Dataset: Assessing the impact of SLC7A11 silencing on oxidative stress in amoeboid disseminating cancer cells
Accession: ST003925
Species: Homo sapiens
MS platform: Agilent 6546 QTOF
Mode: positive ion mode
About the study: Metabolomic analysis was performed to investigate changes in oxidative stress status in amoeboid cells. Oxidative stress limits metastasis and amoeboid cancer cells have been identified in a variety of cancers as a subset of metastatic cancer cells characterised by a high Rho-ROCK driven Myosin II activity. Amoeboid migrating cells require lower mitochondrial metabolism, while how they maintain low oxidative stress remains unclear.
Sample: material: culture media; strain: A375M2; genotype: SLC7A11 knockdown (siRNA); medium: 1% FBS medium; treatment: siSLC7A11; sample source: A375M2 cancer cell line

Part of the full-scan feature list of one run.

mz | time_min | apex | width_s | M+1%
510.159 | 13.56 | 1.1e4 | 5 | -
213.134 | 13.56 | 1.1e4 | 6 | -
516.100 | 13.56 | 1.0e4 | 5 | -
354.097 | 13.56 | 1.0e4 | 5 | -
359.118 | 13.56 | 1.0e4 | 6 | -
433.613 | 13.56 | 1.0e4 | 5 | -
291.110 | 13.56 | 8.7e3 | 5 | -
679.144 | 13.56 | 8.5e3 | 4 | -
1091.210 | 13.56 | 8.4e3 | 7 | 77
103.052 | 13.56 | 8.2e3 | 8 | -
204.002 | 13.56 | 8.1e3 | 6 | -
1404.308 | 13.56 | 7.8e3 | 5 | -
198.949 | 13.56 | 7.5e3 | 9 | -
729.125 | 13.56 | 7.4e3 | 6 | -
187.026 | 13.56 | 7.3e3 | 5 | -
533.032 | 13.56 | 7.2e3 | 7 | -
513.128 | 13.56 | 6.6e3 | 4 | -
138.020 | 13.56 | 6.5e3 | 8 | -
120.078 | 13.56 | 6.1e3 | 6 | -
1085.199 | 13.56 | 6.1e3 | 5 | -
253.126 | 13.58 | 2.9e4 | 7 | 21
549.007 | 13.58 | 2.3e4 | 9 | -
266.543 | 13.58 | 1.7e4 | 7 | 32
186.019 | 13.58 | 1.7e4 | 9 | -
1025.255 | 13.58 | 1.5e4 | 5 | 65
274.557 | 13.58 | 1.5e4 | 7 | -
181.070 | 13.58 | 1.4e4 | 7 | -
153.997 | 13.58 | 1.2e4 | 7 | -
217.060 | 13.58 | 1.0e4 | 7 | -
1403.320 | 13.58 | 1.0e4 | 7 | 84
159.088 | 13.58 | 9.9e3 | 6 | -
347.084 | 13.58 | 8.5e3 | 5 | -
555.022 | 13.58 | 7.3e3 | 7 | -
301.063 | 13.58 | 6.8e3 | 6 | -
889.113 | 13.58 | 6.4e3 | 5 | -
905.076 | 13.58 | 6.2e3 | 7 | -
1058.233 | 13.58 | 5.8e3 | 4 | -
367.126 | 13.59 | 2.6e4 | 6 | -
1425.299 | 13.59 | 8.6e3 | 6 | 76
143.061 | 13.59 | 7.1e3 | 6 | -
311.132 | 13.59 | 6.3e3 | 4 | -
419.051 | 13.61 | 2.1e4 | 10 | -
214.014 | 13.61 | 7.4e3 | 8 | -
403.074 | 13.61 | 7.2e3 | 8 | -
320.155 | 13.63 | 2.1e4 | 5 | 24
398.125 | 13.68 | 2.6e4 | 6 | -
336.186 | 13.68 | 6.1e3 | 10 | -
333.245 | 13.71 | 1.8e4 | 6 | -
553.382 | 13.76 | 5.9e3 | 13 | -
198.182 | 13.83 | 3.2e4 | 6 | -
226.176 | 13.83 | 2.1e4 | 6 | -
244.186 | 13.83 | 1.0e4 | 4 | -
488.290 | 13.89 | 8.1e3 | 4 | -
471.212 | 13.93 | 3.1e4 | 13 | 26
471.176 | 13.94 | 3.3e4 | 6 | 25
176.968 | 14.04 | 6.1e3 | 8 | -
309.122 | 14.14 | 5.9e3 | 9 | -
709.185 | 14.16 | 1.7e4 | 10 | 46
353.110 | 14.16 | 7.4e3 | 11 | -
447.285 | 14.18 | 9.3e3 | 15 | -
160.040 | 14.18 | 6.0e3 | 10 | -
116.939 | 14.18 | 5.6e3 | 142 | -
289.136 | 14.23 | 6.0e3 | 7 | -
196.904 | 14.24 | 1.9e4 | 148 | -
536.275 | 14.29 | 1.9e4 | 5 | 35
514.293 | 14.29 | 9.4e3 | 5 | -
424.104 | 14.31 | 2.6e4 | 7 | 32
242.280 | 14.36 | 2.1e4 | 6 | -
589.444 | 14.36 | 1.2e4 | 10 | -
611.426 | 14.39 | 1.7e4 | 20 | 34
590.448 | 14.41 | 6.0e3 | 11 | -
518.313 | 14.46 | 5.8e3 | 56 | -
608.226 | 14.48 | 2.0e4 | 6 | 42
626.236 | 14.48 | 1.2e4 | 6 | -
664.191 | 14.48 | 1.1e4 | 6 | -
345.081 | 14.48 | 1.1e4 | 6 | -
332.595 | 14.48 | 7.2e3 | 4 | -
710.184 | 14.48 | 6.7e3 | 8 | -
336.173 | 14.48 | 6.7e3 | 4 | -
496.332 | 14.51 | 5.8e3 | 59 | -
523.172 | 14.58 | 2.6e4 | 5 | 38
627.641 | 14.68 | 1.1e4 | 69 | -
212.115 | 14.68 | 8.9e3 | 5 | -
320.254 | 14.71 | 3.1e4 | 5 | 24
147.078 | 14.71 | 1.3e4 | 6 | -
158.958 | 14.71 | 1.0e4 | 147 | -
119.083 | 14.71 | 5.8e3 | 4 | -
336.248 | 14.73 | 1.6e4 | 5 | -
382.192 | 14.73 | 7.1e3 | 7 | -
191.104 | 14.74 | 6.4e3 | 4 | -
118.919 | 14.76 | 1.4e4 | 162 | -
477.157 | 14.76 | 5.9e3 | 10 | -
557.212 | 14.81 | 8.4e3 | 6 | -
274.270 | 14.86 | 2.6e4 | 6 | 26
313.353 | 14.86 | 1.2e4 | 9 | -
338.337 | 14.88 | 3.8e4 | 7 | 25
213.143 | 14.88 | 2.3e4 | 6 | -
453.204 | 14.88 | 1.4e4 | 6 | -
377.345 | 14.89 | 1.7e4 | 7 | 31
301.280 | 14.89 | 1.2e4 | 5 | -
